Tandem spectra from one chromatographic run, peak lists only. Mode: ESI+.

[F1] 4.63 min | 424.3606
239.1489 <71>, 407.3342 <64>,
424.3591 <100>

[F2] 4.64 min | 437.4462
57.0698 <2>, 88.1142 <45>,
100.1163 <7>, 102.1238 <5>,
149.0255 <45>, 150.0279 <14>,
256.9628 <15>, 392.2875 <86>,
420.2205 <5>, 420.3170 <21>,
437.4485 <100>

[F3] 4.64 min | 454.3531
88.1156 <11>, 237.0127 <9>,
333.0229 <7>, 413.2671 <100>,
419.3818 <3>, 454.3472 <18>

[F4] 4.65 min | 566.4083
88.1133 <5>, 144.0915 <1>,
169.1025 <1>, 281.0552 <7>,
421.3785 <26>, 449.3493 <7>,
456.3383 <12>, 566.4123 <100>

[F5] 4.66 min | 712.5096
88.1138 <16>, 588.5769 <4>,
652.1321 <14>, 712.5102 <100>

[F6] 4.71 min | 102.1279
58.0692 <1>, 59.9040 <1>,
60.0482 <36>, 60.0848 <25>,
74.1011 <1>, 102.1300 <100>

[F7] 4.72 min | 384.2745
57.0743 <8>, 73.0286 <5>,
73.0368 <3>, 87.0453 <1>,
121.0703 <7>, 165.0878 <5>,
175.9232 <9>, 209.1190 <1>,
217.9625 <1>, 227.1158 <18>,
255.1284 <26>, 367.3564 <2>,
384.2744 <100>

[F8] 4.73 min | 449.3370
59.0644 <40>, 449.3408 <100>

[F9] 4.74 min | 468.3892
59.0692 <1>, 88.1113 <1>,
177.0999 <2>, 177.1149 <6>,
191.1062 <2>, 283.1776 <22>,
410.3195 <29>, 451.3873 <12>,
468.3849 <100>

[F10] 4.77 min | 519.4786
100.1102 <2>, 123.1212 <1>,
129.0544 <1>, 129.0977 <1>,
129.1382 <2>, 181.0114 <1>,
361.3073 <1>, 413.2654 <10>,
420.3190 <1>, 445.3925 <1>,
446.3943 <4>, 501.3386 <1>,
501.3597 <2>, 519.4775 <100>

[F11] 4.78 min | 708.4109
88.1128 <22>, 285.0423 <3>,
503.4500 <18>, 503.4767 <10>,
517.4775 <19>, 691.4933 <7>,
708.4144 <100>

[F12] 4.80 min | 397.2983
216.9547 <15>, 230.9506 <3>,
232.9525 <24>, 256.9646 <7>,
258.9390 <7>, 285.1643 <29>,
310.2011 <7>, 336.9826 <4>,
337.1161 <15>, 380.3347 <4>,
397.2951 <100>

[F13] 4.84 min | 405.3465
123.1219 <43>, 149.0238 <100>,
246.0955 <61>, 285.0229 <66>,
388.1856 <38>

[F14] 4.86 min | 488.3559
97.0769 <7>, 165.0957 <7>,
327.2491 <30>, 359.1990 <29>,
359.2081 <7>, 471.3271 <48>,
488.3516 <100>

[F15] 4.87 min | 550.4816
88.1131 <46>, 128.9522 <1>,
132.1398 <6>, 207.1386 <3>,
221.0845 <2>, 238.1553 <2>,
317.0865 <3>, 317.1029 <7>,
318.1227 <6>, 489.2543 <1>,
490.2533 <40>, 490.2848 <2>,
533.3751 <2>, 533.3914 <1>,
550.4805 <100>

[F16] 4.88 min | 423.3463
156.9438 <10>, 163.0781 <11>,
165.0918 <35>, 214.9916 <36>,
261.1858 <9>, 301.0266 <5>,
302.9704 <10>, 362.9978 <16>,
363.0677 <31>, 379.0094 <5>,
423.3460 <100>

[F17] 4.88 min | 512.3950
88.1131 <5>, 125.0672 <3>,
133.0846 <21>, 161.0929 <6>,
165.0849 <20>, 177.1125 <21>,
189.1647 <14>, 283.1744 <9>,
327.1964 <100>, 327.2107 <40>,
335.2906 <5>, 373.3470 <42>,
375.3209 <51>, 379.3481 <77>,
381.3183 <15>, 381.3366 <29>,
389.3502 <16>, 391.3537 <19>,
399.3307 <16>, 407.3544 <80>,
417.3413 <9>, 419.3529 <36>,
435.3493 <87>, 449.3600 <45>,
495.3616 <72>

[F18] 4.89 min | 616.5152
59.0613 <2>, 371.2473 <3>,
455.3454 <2>, 497.1319 <5>,
498.1540 <21>, 503.4557 <9>,
556.2103 <4>, 556.2668 <7>,
557.1608 <60>, 558.4711 <3>,
616.5130 <100>

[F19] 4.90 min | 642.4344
105.0707 <11>, 385.2955 <6>,
505.3502 <7>, 519.3290 <3>,
625.4064 <100>, 642.4338 <44>

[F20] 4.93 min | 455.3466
274.9052 <1>, 334.9703 <2>,
395.0118 <1>, 413.2722 <7>,
414.2694 <19>, 438.4272 <2>,
438.4450 <2>, 455.3477 <100>

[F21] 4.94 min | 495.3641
102.1293 <3>, 125.0594 <9>,
128.0700 <3>, 141.0549 <4>,
153.0550 <26>, 247.1718 <4>,
301.1323 <5>, 363.3261 <2>,
391.3623 <4>, 413.2665 <99>,
419.3487 <87>, 421.3670 <2>,
435.0087 <2>, 495.3643 <100>

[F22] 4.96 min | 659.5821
100.1112 <1>, 102.1275 <10>,
218.2649 <1>, 251.1251 <2>,
599.2719 <6>, 624.4220 <2>,
641.3265 <2>, 659.5831 <100>

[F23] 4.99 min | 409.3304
57.0714 <2>, 71.0874 <2>,
72.0945 <2>, 84.0818 <2>,
85.1059 <3>, 88.1136 <2>,
113.1298 <4>, 149.0227 <91>,
150.0264 <44>, 151.0732 <6>,
165.0894 <4>, 167.0330 <11>,
168.0340 <5>, 177.0920 <3>,
191.1040 <3>, 205.1195 <2>,
217.0624 <6>, 244.9632 <2>,
262.1516 <7>, 279.1521 <10>,
279.1973 <7>, 280.1632 <6>,
307.2231 <2>, 308.1838 <6>,
347.0964 <2>, 348.9993 <7>,
349.0456 <3>, 373.3034 <5>,
391.2794 <4>, 391.3103 <3>,
392.2885 <100>

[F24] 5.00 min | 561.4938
117.0703 <1>, 123.1136 <2>,
165.0549 <1>, 171.0599 <3>,
171.1114 <3>, 205.0176 <2>,
235.0257 <4>, 277.0317 <1>,
294.2882 <1>, 295.2853 <5>,
345.2346 <4>, 363.2509 <15>,
391.2850 <4>, 397.3505 <1>,
398.3193 <2>, 399.3419 <16>,
413.2679 <1>, 441.3001 <2>,
445.3620 <7>, 455.3155 <2>,
457.3340 <1>, 474.3578 <2>,
483.3080 <9>, 488.4014 <6>,
501.2671 <1>, 501.3264 <20>,
501.3581 <16>, 501.3898 <7>,
519.3237 <2>, 525.4335 <2>,
543.3360 <17>, 561.4952 <100>

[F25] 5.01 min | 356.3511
57.0738 <3>, 73.0302 <5>,
88.1156 <4>, 89.0613 <6>,
100.1140 <6>, 118.1272 <2>,
121.0650 <10>, 133.0878 <7>,
147.0774 <2>, 165.0897 <19>,
177.1122 <2>, 205.1026 <2>,
209.1187 <2>, 227.1272 <65>,
253.1440 <3>, 283.1776 <18>,
283.2627 <33>, 296.0940 <1>,
311.1702 <12>, 339.1726 <3>,
339.2506 <16>, 356.3494 <100>

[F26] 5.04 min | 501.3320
274.9961 <5>, 440.9616 <8>,
501.3369 <100>

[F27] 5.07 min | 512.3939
88.1168 <12>, 89.0628 <4>,
128.0618 <2>, 133.0874 <30>,
177.1165 <13>, 327.2007 <100>,
389.3458 <7>, 407.3578 <23>,
417.3463 <4>, 425.3467 <8>,
435.3388 <37>, 495.3829 <25>

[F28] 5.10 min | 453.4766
88.1133 <87>, 240.1526 <2>,
333.1419 <7>, 366.2496 <4>,
366.3576 <4>, 393.1886 <5>,
393.1988 <3>, 393.2613 <4>,
453.4726 <100>

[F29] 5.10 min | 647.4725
88.1128 <100>, 257.0932 <13>,
257.1077 <27>, 587.2679 <15>

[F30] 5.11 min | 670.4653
119.0870 <17>, 135.0820 <2>,
239.2392 <26>, 367.2659 <3>,
385.2875 <34>, 385.3101 <3>,
501.3594 <18>, 519.3669 <54>,
519.3953 <9>, 653.4088 <2>,
653.4386 <100>, 670.4606 <84>

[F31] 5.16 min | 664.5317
227.1985 <47>, 549.4923 <1>,
629.5285 <2>, 647.4321 <2>,
664.5327 <100>

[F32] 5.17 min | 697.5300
514.4597 <21>, 582.5374 <3>,
638.4244 <1>, 638.4448 <28>,
697.5223 <100>

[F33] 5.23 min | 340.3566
57.0729 <6>, 59.0625 <1>,
60.0854 <1>, 73.0298 <8>,
74.1020 <1>, 87.0439 <1>,
88.1137 <4>, 102.0937 <3>,
102.1284 <6>, 103.0373 <1>,
113.1335 <3>, 133.0820 <1>,
142.0930 <2>, 159.0369 <1>,
165.0894 <2>, 170.0671 <2>,
171.0742 <2>, 183.0943 <1>,
183.1048 <1>, 191.0931 <1>,
197.0784 <1>, 211.0955 <31>,
213.1261 <3>, 214.2193 <1>,
220.0592 <2>, 220.0922 <1>,
235.1210 <2>, 239.1393 <1>,
254.1521 <1>, 295.0953 <1>,
295.1765 <1>, 298.1765 <1>,
305.1703 <1>, 305.2492 <1>,
323.1752 <1>, 340.3589 <100>

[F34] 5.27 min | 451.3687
59.0610 <6>, 59.0675 <1>,
102.1300 <12>, 222.8057 <5>,
222.9163 <7>, 227.1946 <18>,
249.8394 <3>, 250.0871 <3>,
352.3570 <23>, 391.2909 <3>,
434.4125 <17>, 451.3654 <100>

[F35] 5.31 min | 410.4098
57.0712 <4>, 59.0644 <32>,
71.0889 <6>, 88.1137 <22>,
98.1010 <7>, 100.1109 <12>,
132.1354 <14>, 149.0224 <100>,
150.0264 <46>, 151.0285 <63>,
167.0278 <34>, 168.0398 <9>,
169.0372 <36>, 223.1173 <7>,
262.2221 <8>, 262.9769 <8>,
280.1646 <4>, 281.1662 <28>,
309.1951 <21>, 333.2657 <9>,
350.1688 <18>, 393.2487 <24>,
393.2711 <10>, 393.2922 <82>,
393.3690 <19>, 410.4124 <40>

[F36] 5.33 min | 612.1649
190.9936 <2>, 207.0310 <21>,
223.0607 <21>, 248.9809 <4>,
266.9976 <8>, 281.0503 <69>,
297.0716 <9>, 297.0857 <35>,
299.0550 <11>, 355.0679 <100>,
373.0902 <6>, 447.9212 <3>,
499.0898 <5>, 517.4717 <12>,
552.0200 <4>, 595.1334 <16>,
612.1587 <93>

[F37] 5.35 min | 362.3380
88.1129 <9>, 240.9893 <36>,
241.9890 <33>, 279.1794 <16>,
362.3331 <100>

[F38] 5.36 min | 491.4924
58.0690 <1>, 59.0641 <2>,
83.0839 <2>, 100.1133 <19>,
101.1122 <11>, 123.1157 <3>,
165.0893 <1>, 335.3539 <1>,
352.3621 <3>, 392.2851 <2>,
408.2433 <2>, 418.3447 <1>,
418.3987 <10>, 431.3542 <1>,
432.3764 <1>, 474.4563 <4>,
474.4760 <1>, 491.4914 <100>

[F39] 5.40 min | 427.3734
139.1099 <46>, 165.0858 <100>

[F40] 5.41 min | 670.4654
119.0857 <13>, 267.2689 <7>,
395.3174 <4>, 413.3238 <18>,
515.3701 <11>, 533.3826 <29>,
635.4183 <4>, 653.4361 <100>,
670.4621 <67>

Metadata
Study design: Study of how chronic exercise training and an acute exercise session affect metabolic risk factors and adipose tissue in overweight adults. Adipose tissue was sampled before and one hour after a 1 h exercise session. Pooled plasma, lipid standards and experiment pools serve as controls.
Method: QTOF positive mode
Run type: pooled QC
Title: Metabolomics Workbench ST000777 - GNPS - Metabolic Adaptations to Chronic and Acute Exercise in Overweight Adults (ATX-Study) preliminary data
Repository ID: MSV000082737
